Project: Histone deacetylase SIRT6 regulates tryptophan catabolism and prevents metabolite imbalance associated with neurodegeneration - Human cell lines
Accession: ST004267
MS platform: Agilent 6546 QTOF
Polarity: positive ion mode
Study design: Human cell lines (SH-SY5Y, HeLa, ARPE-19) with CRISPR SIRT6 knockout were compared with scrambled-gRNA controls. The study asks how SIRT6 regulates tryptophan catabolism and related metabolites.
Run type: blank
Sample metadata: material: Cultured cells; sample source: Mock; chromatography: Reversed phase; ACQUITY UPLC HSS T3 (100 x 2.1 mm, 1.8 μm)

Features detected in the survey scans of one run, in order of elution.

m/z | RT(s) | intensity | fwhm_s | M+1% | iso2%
132.065 | 142 | 1.7e4 | 15 | - | -
160.097 | 142 | 1.3e4 | 8 | - | -
257.932 | 142 | 8.8e3 | 30 | - | -
190.979 | 142 | 7.6e3 | 56 | - | -
121.072 | 143 | 3.9e4 | 41 | - | -
252.144 | 143 | 1.3e4 | 60 | - | -
123.091 | 143 | 1.3e4 | 8 | - | -
450.127 | 143 | 1.1e4 | 5 | - | -
120.956 | 143 | 9.4e3 | 24 | - | -
137.983 | 144 | 2.0e4 | 34 | - | -
300.476 | 144 | 1.2e4 | 55 | 24 | -
194.128 | 144 | 1.2e4 | 6 | - | -
186.123 | 144 | 1.1e4 | 5 | - | -
425.859 | 144 | 8.3e3 | 56 | - | -
149.952 | 144 | 7.9e3 | 56 | - | -
262.887 | 144 | 7.8e3 | 34 | - | -
86.060 | 147 | 5.3e4 | 5 | - | -
108.042 | 147 | 3.0e4 | 5 | - | -
268.175 | 147 | 2.7e4 | 5 | - | -
146.092 | 147 | 1.7e4 | 5 | - | -
89.059 | 147 | 1.5e4 | 6 | - | -
189.052 | 147 | 1.1e4 | 5 | - | -
172.133 | 148 | 3.3e4 | 6 | - | -
101.023 | 148 | 1.8e4 | 6 | - | -
322.488 | 148 | 1.6e4 | 55 | - | -
159.112 | 149 | 4.1e4 | 6 | - | -
267.268 | 151 | 1.6e4 | 477 | - | -
203.139 | 151 | 9.4e3 | 6 | - | -
301.486 | 152 | 8.9e3 | 14 | - | -
607.921 | 153 | 2.2e4 | 58 | - | -
560.913 | 153 | 1.1e4 | 76 | - | -
135.101 | 154 | 2.4e4 | 5 | - | -
187.057 | 154 | 1.7e4 | 5 | - | -
182.102 | 154 | 1.5e4 | 5 | - | -
144.982 | 154 | 1.1e4 | 51 | - | -
157.084 | 154 | 1.1e4 | 6 | - | -
165.075 | 154 | 1.0e4 | 5 | - | -
138.112 | 156 | 4.8e4 | 6 | - | -
121.086 | 156 | 3.3e4 | 6 | - | -
103.075 | 156 | 3.3e4 | 5 | - | -
175.096 | 156 | 2.3e4 | 6 | - | -
96.044 | 157 | 2.2e4 | 6 | - | -
142.086 | 159 | 4.2e4 | 5 | - | -
303.073 | 161 | 3.4e4 | 5 | - | -
378.070 | 161 | 3.4e4 | 5 | - | -
298.104 | 161 | 2.5e4 | 5 | - | -
302.099 | 161 | 2.2e4 | 5 | - | -
156.138 | 161 | 1.7e4 | 6 | - | -
240.063 | 161 | 1.6e4 | 5 | - | -
296.088 | 161 | 1.3e4 | 5 | - | -
529.983 | 162 | 1.2e4 | 173 | - | -
173.091 | 162 | 8.0e3 | 6 | - | -
183.160 | 163 | 3.9e4 | 5 | - | -
116.052 | 163 | 1.1e4 | 5 | - | -
178.122 | 164 | 1.5e4 | 9 | - | -
169.097 | 166 | 4.8e4 | 6 | - | -
158.081 | 168 | 1.5e4 | 5 | - | -
137.998 | 168 | 1.3e4 | 5 | - | -
116.016 | 169 | 4.8e4 | 6 | - | -
122.964 | 169 | 1.6e4 | 58 | - | -
281.461 | 169 | 1.0e4 | 55 | - | -
169.047 | 169 | 1.0e4 | 6 | - | -
198.123 | 169 | 9.6e3 | 5 | - | -
159.101 | 169 | 7.6e3 | 5 | - | -
241.079 | 171 | 2.3e4 | 6 | - | -
236.123 | 171 | 2.2e4 | 5 | - | -
219.097 | 171 | 1.8e4 | 5 | - | -
74.032 | 171 | 1.6e4 | 56 | - | -
351.435 | 171 | 8.3e3 | 53 | - | -
175.107 | 171 | 8.0e3 | 10 | - | -
604.923 | 172 | 1.1e4 | 71 | - | -
216.195 | 173 | 2.0e4 | 6 | - | -
90.008 | 174 | 3.4e4 | 56 | - | -
110.008 | 174 | 1.6e4 | 58 | - | -
157.097 | 174 | 1.2e4 | 6 | - | -
302.475 | 174 | 9.3e3 | 55 | - | -
186.123 | 174 | 8.9e3 | 10 | - | -
82.022 | 177 | 2.5e4 | 58 | - | -
158.011 | 177 | 8.4e3 | 56 | - | -
167.012 | 178 | 3.6e4 | 56 | 9 | -
74.530 | 178 | 1.5e4 | 56 | - | -
348.946 | 178 | 1.1e4 | 51 | - | -
82.026 | 179 | 1.5e4 | 45 | - | -
96.961 | 179 | 9.8e3 | 56 | - | -
146.154 | 181 | 1.9e4 | 6 | - | -
158.970 | 181 | 1.2e4 | 75 | - | -
144.138 | 181 | 1.2e4 | 6 | - | -
130.966 | 182 | 2.7e4 | 58 | - | -
143.068 | 182 | 2.4e4 | 5 | 9 | -
121.085 | 182 | 1.3e4 | 5 | - | -
199.987 | 183 | 4.4e4 | 58 | - | -
102.013 | 183 | 1.9e4 | 55 | - | -
102.034 | 183 | 1.5e4 | 56 | - | -
216.134 | 183 | 1.3e4 | 6 | - | -
159.963 | 183 | 1.2e4 | 74 | - | -
207.985 | 183 | 7.9e3 | 55 | - | -
138.091 | 184 | 4.5e4 | 5 | - | -
143.039 | 184 | 4.3e4 | 56 | 7 | 19
578.919 | 184 | 3.2e4 | 58 | - | -
151.035 | 184 | 1.9e4 | 56 | - | -
244.190 | 184 | 1.8e4 | 6 | - | -
101.059 | 184 | 1.2e4 | 15 | - | -
236.939 | 186 | 1.8e4 | 44 | - | -
179.990 | 186 | 1.1e4 | 53 | - | -
152.128 | 187 | 4.8e4 | 5 | - | -
59.049 | 187 | 4.6e4 | 6 | - | -
110.020 | 187 | 3.7e4 | 56 | - | -
656.899 | 187 | 1.1e4 | 54 | - | -
174.148 | 187 | 1.0e4 | 6 | - | -
77.059 | 187 | 8.8e3 | 5 | - | -
125.986 | 188 | 4.2e4 | 58 | - | -
130.008 | 188 | 3.4e4 | 56 | - | -
90.976 | 188 | 1.6e4 | 33 | - | -
343.449 | 188 | 1.1e4 | 54 | - | -
128.950 | 188 | 7.9e3 | 55 | - | -
186.956 | 189 | 4.1e4 | 58 | - | -
199.029 | 189 | 1.4e4 | 56 | - | -
91.008 | 189 | 9.2e3 | 63 | - | -
97.968 | 189 | 8.8e3 | 69 | - | -
84.080 | 191 | 3.7e4 | 8 | - | -
61.064 | 191 | 1.1e4 | 6 | - | -
244.039 | 193 | 2.1e4 | 10 | - | -
144.034 | 193 | 2.0e4 | 9 | - | -
212.022 | 193 | 1.8e4 | 13 | - | -
97.509 | 193 | 1.8e4 | 10 | - | -
126.009 | 193 | 1.2e4 | 11 | - | -
347.483 | 193 | 1.0e4 | 10 | 42 | -
138.052 | 193 | 9.4e3 | 11 | - | -
107.017 | 193 | 9.3e3 | 9 | - | -
218.043 | 194 | 4.1e4 | 6 | 16 | -
669.928 | 194 | 3.6e4 | 9 | 23 | -
143.017 | 194 | 3.4e4 | 6 | - | -
116.049 | 194 | 3.3e4 | 6 | - | -
317.015 | 194 | 3.1e4 | 6 | - | -
231.991 | 194 | 3.0e4 | 8 | 12 | -
401.005 | 194 | 2.9e4 | 8 | 15 | -
268.998 | 194 | 2.4e4 | 6 | 18 | -
171.005 | 194 | 2.3e4 | 9 | - | -
225.999 | 194 | 2.2e4 | 9 | - | -
119.039 | 194 | 2.1e4 | 10 | - | -
690.959 | 194 | 2.0e4 | 9 | - | -
448.048 | 194 | 1.7e4 | 5 | - | -
439.962 | 194 | 1.3e4 | 8 | 39 | -
271.022 | 194 | 1.3e4 | 6 | - | -
360.037 | 194 | 1.3e4 | 5 | - | -
325.962 | 194 | 1.2e4 | 9 | - | -
314.007 | 194 | 1.2e4 | 6 | - | -
55.017 | 194 | 1.1e4 | 6 | - | -
327.004 | 194 | 1.1e4 | 6 | - | -
323.006 | 194 | 1.1e4 | 6 | - | -
316.007 | 194 | 1.1e4 | 6 | - | -
274.980 | 194 | 1.0e4 | 8 | - | -
664.001 | 194 | 9.8e3 | 9 | - | -
415.969 | 194 | 9.4e3 | 6 | - | -
134.060 | 194 | 9.4e3 | 5 | - | -
172.536 | 194 | 9.0e3 | 6 | - | -
385.028 | 194 | 8.6e3 | 6 | - | -
429.004 | 194 | 8.5e3 | 5 | - | -
296.962 | 194 | 8.1e3 | 6 | - | -
497.996 | 194 | 8.0e3 | 6 | - | -
269.021 | 194 | 7.9e3 | 8 | - | -
226.999 | 194 | 7.6e3 | 8 | - | -
453.053 | 194 | 7.6e3 | 5 | - | -
272.992 | 196 | 2.4e4 | 10 | 20 | -
203.971 | 196 | 2.4e4 | 10 | - | -
174.087 | 196 | 2.3e4 | 5 | - | -
170.996 | 196 | 2.1e4 | 9 | - | -
118.023 | 196 | 1.9e4 | 9 | - | -
110.034 | 196 | 1.9e4 | 10 | - | -
196.045 | 196 | 1.6e4 | 10 | - | -
192.987 | 196 | 1.2e4 | 8 | - | -
83.512 | 196 | 1.2e4 | 10 | - | -
431.975 | 196 | 1.1e4 | 8 | 46 | -
714.937 | 196 | 1.1e4 | 11 | 35 | -
387.016 | 196 | 9.5e3 | 8 | - | -
96.037 | 196 | 9.4e3 | 9 | - | -
325.028 | 196 | 9.0e3 | 6 | - | -
340.992 | 196 | 8.5e3 | 8 | - | -
205.068 | 196 | 7.6e3 | 24 | - | -
203.013 | 197 | 5.1e4 | 10 | - | -
346.981 | 197 | 4.7e4 | 10 | - | -
231.966 | 197 | 3.8e4 | 10 | - | -
244.997 | 197 | 2.5e4 | 10 | 14 | -
294.092 | 198 | 1.2e4 | 10 | - | -
218.102 | 198 | 1.2e4 | 8 | - | -
112.012 | 198 | 7.7e3 | 11 | - | -
239.175 | 199 | 1.1e4 | 5 | - | -
139.036 | 201 | 4.8e4 | 5 | - | -
117.054 | 201 | 3.7e4 | 6 | - | -
71.049 | 201 | 7.8e3 | 10 | - | -
161.018 | 201 | 7.6e3 | 5 | - | -
239.105 | 203 | 2.1e4 | 303 | - | -
302.476 | 204 | 8.3e3 | 65 | - | -
90.008 | 206 | 3.5e4 | 342 | - | -
183.987 | 206 | 1.1e4 | 200 | - | -
233.078 | 207 | 1.6e4 | 6 | - | -
182.994 | 208 | 9.1e3 | 227 | - | -
120.079 | 209 | 1.2e4 | 10 | - | -
119.083 | 209 | 8.7e3 | 88 | - | -
159.006 | 209 | 8.7e3 | 19 | - | -
134.096 | 211 | 3.6e4 | 8 | 11 | -
121.072 | 211 | 1.6e4 | 60 | - | -
175.107 | 213 | 1.2e4 | 6 | - | -
197.089 | 213 | 9.1e3 | 6 | - | -
322.488 | 214 | 1.3e4 | 183 | - | -
348.946 | 214 | 8.3e3 | 158 | - | -
122.089 | 217 | 1.6e4 | 218 | - | -
351.436 | 217 | 7.9e3 | 109 | - | -
321.987 | 218 | 5.0e4 | 247 | - | -
300.476 | 218 | 9.7e3 | 76 | - | -
343.449 | 218 | 9.0e3 | 175 | - | -
280.960 | 219 | 4.6e4 | 192 | - | -
243.152 | 219 | 8.4e3 | 5 | - | -
206.138 | 221 | 2.6e4 | 6 | - | -
228.120 | 221 | 1.7e4 | 6 | - | -
218.974 | 221 | 8.6e3 | 45 | - | -
604.923 | 222 | 8.5e3 | 152 | - | -
186.148 | 223 | 1.6e4 | 6 | - | -
233.139 | 223 | 1.2e4 | 6 | - | -
281.461 | 223 | 8.6e3 | 43 | - | -
163.086 | 223 | 8.2e3 | 6 | - | -
560.913 | 223 | 8.0e3 | 129 | - | -
231.083 | 224 | 3.3e4 | 6 | - | -
187.094 | 224 | 2.0e4 | 8 | - | -
656.900 | 226 | 1.1e4 | 184 | - | -
150.058 | 226 | 7.6e3 | 19 | - | -
173.057 | 227 | 2.9e4 | 6 | - | -
274.162 | 227 | 1.8e4 | 6 | - | -
107.541 | 227 | 1.1e4 | 5 | - | -
203.052 | 227 | 1.1e4 | 8 | - | -
183.074 | 228 | 9.9e3 | 6 | - | -
208.100 | 228 | 7.9e3 | 5 | - | -
184.169 | 231 | 1.7e4 | 8 | - | -
174.148 | 232 | 9.2e3 | 6 | - | -
239.236 | 234 | 2.6e4 | 584 | - | -
150.127 | 234 | 9.0e3 | 6 | - | -
219.133 | 236 | 1.2e4 | 6 | - | -
255.181 | 236 | 8.3e3 | 6 | - | -
110.020 | 238 | 3.8e4 | 343 | - | -
217.154 | 241 | 1.1e4 | 6 | - | -
149.080 | 243 | 1.2e4 | 6 | - | -
207.985 | 243 | 9.9e3 | 228 | - | -
157.092 | 251 | 3.7e4 | 6 | - | -
153.131 | 251 | 1.1e4 | 5 | - | -
107.541 | 251 | 1.1e4 | 6 | - | -
152.136 | 251 | 9.4e3 | 6 | - | -
159.963 | 255 | 1.6e4 | 366 | - | -
186.956 | 256 | 5.2e4 | 386 | - | -
122.964 | 256 | 1.7e4 | 341 | - | -
88.509 | 257 | 2.9e4 | 356 | - | -
223.107 | 257 | 9.2e3 | 5 | - | -
325.051 | 258 | 8.0e3 | 8 | - | -
274.162 | 260 | 3.2e4 | 9 | - | -
97.028 | 260 | 1.0e4 | 345 | - | -
233.149 | 260 | 8.7e3 | 6 | - | -
173.057 | 261 | 4.0e4 | 8 | - | -
107.541 | 261 | 2.0e4 | 8 | - | -
219.054 | 261 | 1.6e4 | 8 | - | -
115.527 | 261 | 1.0e4 | 6 | - | -
301.125 | 261 | 8.8e3 | 8 | - | -
201.073 | 262 | 1.0e4 | 8 | - | -
102.013 | 265 | 2.1e4 | 283 | - | -
180.989 | 267 | 1.2e4 | 200 | - | -
236.938 | 271 | 2.6e4 | 375 | - | -
172.956 | 271 | 1.5e4 | 355 | - | -
171.992 | 272 | 3.5e4 | 224 | - | -
158.970 | 272 | 1.6e4 | 383 | - | -
187.094 | 273 | 1.3e4 | 8 | - | -
131.118 | 275 | 1.4e4 | 266 | - | -
156.966 | 277 | 2.0e4 | 343 | - | -
201.073 | 281 | 9.2e3 | 8 | - | -
146.165 | 282 | 7.9e3 | 184 | - | -
143.039 | 283 | 4.4e4 | 323 | - | -
151.035 | 283 | 2.4e4 | 378 | - | -
187.057 | 285 | 2.4e4 | 6 | - | -
165.075 | 285 | 2.1e4 | 6 | - | -
106.026 | 285 | 8.0e3 | 192 | - | -
138.091 | 287 | 4.8e4 | 6 | 11 | -
158.011 | 288 | 9.9e3 | 284 | - | -
199.987 | 290 | 5.3e4 | 365 | - | -
302.196 | 291 | 2.1e4 | 8 | 20 | -
195.993 | 291 | 1.1e4 | 291 | - | -
208.943 | 291 | 9.0e3 | 192 | - | -
139.963 | 292 | 8.8e3 | 185 | - | -
125.986 | 295 | 4.5e4 | 474 | - | -
113.034 | 295 | 7.8e3 | 378 | - | -
116.976 | 296 | 8.3e3 | 283 | - | -
83.021 | 297 | 3.2e4 | 155 | - | -
199.094 | 298 | 9.2e3 | 6 | - | -
124.037 | 301 | 9.6e3 | 178 | - | -
74.032 | 303 | 1.9e4 | 368 | - | -
69.070 | 307 | 1.1e4 | 8 | - | -
127.073 | 307 | 9.0e3 | 8 | - | -
154.966 | 307 | 8.7e3 | 211 | - | -
102.127 | 308 | 1.6e4 | 6 | - | -
128.950 | 310 | 1.0e4 | 234 | - | -
130.966 | 311 | 3.0e4 | 273 | - | -
68.993 | 312 | 1.6e4 | 360 | - | -
130.008 | 313 | 3.7e4 | 336 | - | -
94.045 | 313 | 9.9e3 | 288 | - | -
277.104 | 316 | 1.8e4 | 6 | - | -
316.211 | 317 | 9.0e3 | 8 | - | -
82.022 | 320 | 2.6e4 | 514 | - | -
152.128 | 321 | 4.6e4 | 6 | - | -
73.064 | 321 | 1.3e4 | 6 | - | -
203.222 | 321 | 8.0e3 | 214 | - | -
89.059 | 322 | 1.1e4 | 8 | - | -
53.018 | 325 | 1.6e4 | 401 | - | -
175.107 | 326 | 3.9e4 | 6 | - | -
197.089 | 326 | 7.8e3 | 8 | - | -
91.008 | 337 | 9.9e3 | 153 | - | -
144.063 | 340 | 4.3e4 | 148 | - | -
179.990 | 341 | 1.4e4 | 226 | - | -
84.959 | 342 | 8.2e3 | 283 | - | -
102.091 | 344 | 3.0e4 | 8 | - | -
140.951 | 345 | 7.7e3 | 283 | - | -
96.961 | 346 | 1.2e4 | 338 | - | -
129.053 | 347 | 1.9e4 | 19 | - | -
169.047 | 347 | 1.1e4 | 8 | - | -
199.072 | 347 | 9.2e3 | 10 | - | -
130.159 | 349 | 2.7e4 | 9 | 12 | -
275.109 | 349 | 2.4e4 | 8 | 12 | -
125.096 | 349 | 1.2e4 | 9 | - | -
270.154 | 349 | 8.9e3 | 6 | - | -
82.026 | 352 | 1.9e4 | 222 | - | -
120.011 | 352 | 8.1e3 | 204 | - | -
594.918 | 356 | 1.9e4 | 294 | - | -
576.909 | 357 | 1.5e4 | 316 | - | -
231.120 | 359 | 1.5e4 | 11 | - | -
83.085 | 359 | 7.9e3 | 15 | - | -
622.913 | 360 | 1.9e4 | 348 | 21 | -
151.048 | 361 | 1.9e4 | 299 | - | -
206.153 | 364 | 1.9e4 | 8 | 21 | -
333.191 | 364 | 9.6e3 | 8 | - | -
257.247 | 365 | 2.8e4 | 490 | - | -
159.006 | 365 | 9.4e3 | 64 | - | -
359.141 | 366 | 1.3e4 | 6 | - | -
189.123 | 369 | 1.9e4 | 6 | - | -
91.008 | 374 | 8.0e3 | 28 | - | -
282.228 | 377 | 5.1e4 | 5 | 20 | -
181.083 | 379 | 2.3e4 | 6 | - | -
159.065 | 380 | 3.4e4 | 6 | - | -
199.057 | 380 | 3.1e4 | 6 | - | -
467.893 | 381 | 1.2e4 | 330 | - | -
146.117 | 381 | 9.9e3 | 6 | - | -
168.099 | 382 | 9.5e3 | 6 | - | -
113.059 | 384 | 1.4e4 | 6 | - | -
197.089 | 384 | 1.0e4 | 13 | - | -
100.075 | 386 | 3.6e4 | 6 | - | -
128.070 | 386 | 3.3e4 | 6 | - | -
168.063 | 386 | 1.8e4 | 6 | - | -
537.886 | 386 | 1.4e4 | 316 | - | -
215.088 | 386 | 8.2e3 | 8 | - | -
345.150 | 389 | 9.7e3 | 9 | - | -
242.186 | 389 | 9.0e3 | 5 | - | -
205.097 | 390 | 2.8e4 | 6 | - | -
231.170 | 391 | 1.7e4 | 6 | - | -
152.047 | 392 | 2.9e4 | 6 | - | -
174.123 | 392 | 1.8e4 | 6 | - | -
177.099 | 392 | 1.6e4 | 6 | - | -
115.088 | 392 | 1.5e4 | 5 | - | -
115.102 | 392 | 1.5e4 | 6 | - | -
117.549 | 392 | 1.4e4 | 5 | - | -
245.099 | 392 | 9.1e3 | 8 | - | -
173.128 | 392 | 8.2e3 | 6 | - | -
125.535 | 392 | 8.1e3 | 6 | - | -
253.152 | 392 | 7.6e3 | 6 | - | -
309.471 | 394 | 2.8e4 | 330 | - | -
199.057 | 394 | 1.5e4 | 6 | - | -
117.054 | 394 | 1.3e4 | 6 | - | -
231.120 | 395 | 1.2e4 | 4 | - | -
91.008 | 395 | 8.2e3 | 30 | - | -
209.138 | 395 | 7.6e3 | 5 | - | -
261.130 | 400 | 3.2e4 | 23 | 15 | -
321.130 | 400 | 1.6e4 | 5 | - | -
239.148 | 400 | 1.6e4 | 29 | - | -
141.090 | 400 | 1.5e4 | 9 | - | -
578.915 | 401 | 4.5e4 | 373 | - | -
256.175 | 402 | 1.1e4 | 35 | - | -
329.984 | 402 | 9.3e3 | 167 | - | -
269.196 | 404 | 2.7e4 | 5 | - | -
133.105 | 404 | 2.3e4 | 634 | - | -
275.109 | 404 | 8.3e3 | 26 | - | -
185.078 | 405 | 5.0e4 | 6 | - | -
102.034 | 405 | 1.8e4 | 393 | - | -
117.102 | 405 | 8.0e3 | 5 | - | -
201.109 | 406 | 1.8e4 | 9 | - | -
81.527 | 406 | 1.2e4 | 11 | - | -
225.109 | 407 | 2.8e4 | 29 | 17 | -
129.102 | 407 | 1.0e4 | 6 | - | -
710.076 | 409 | 3.4e4 | 8 | - | -
709.790 | 409 | 3.1e4 | 6 | - | -
710.220 | 409 | 2.7e4 | 6 | - | -
827.920 | 409 | 2.4e4 | 6 | 123 | -
319.135 | 409 | 2.1e4 | 8 | - | -
314.180 | 409 | 1.7e4 | 6 | - | -
709.647 | 409 | 1.2e4 | 8 | - | -
710.506 | 409 | 1.1e4 | 6 | - | -
827.753 | 409 | 1.0e4 | 5 | 76 | -
621.441 | 409 | 9.2e3 | 5 | - | -
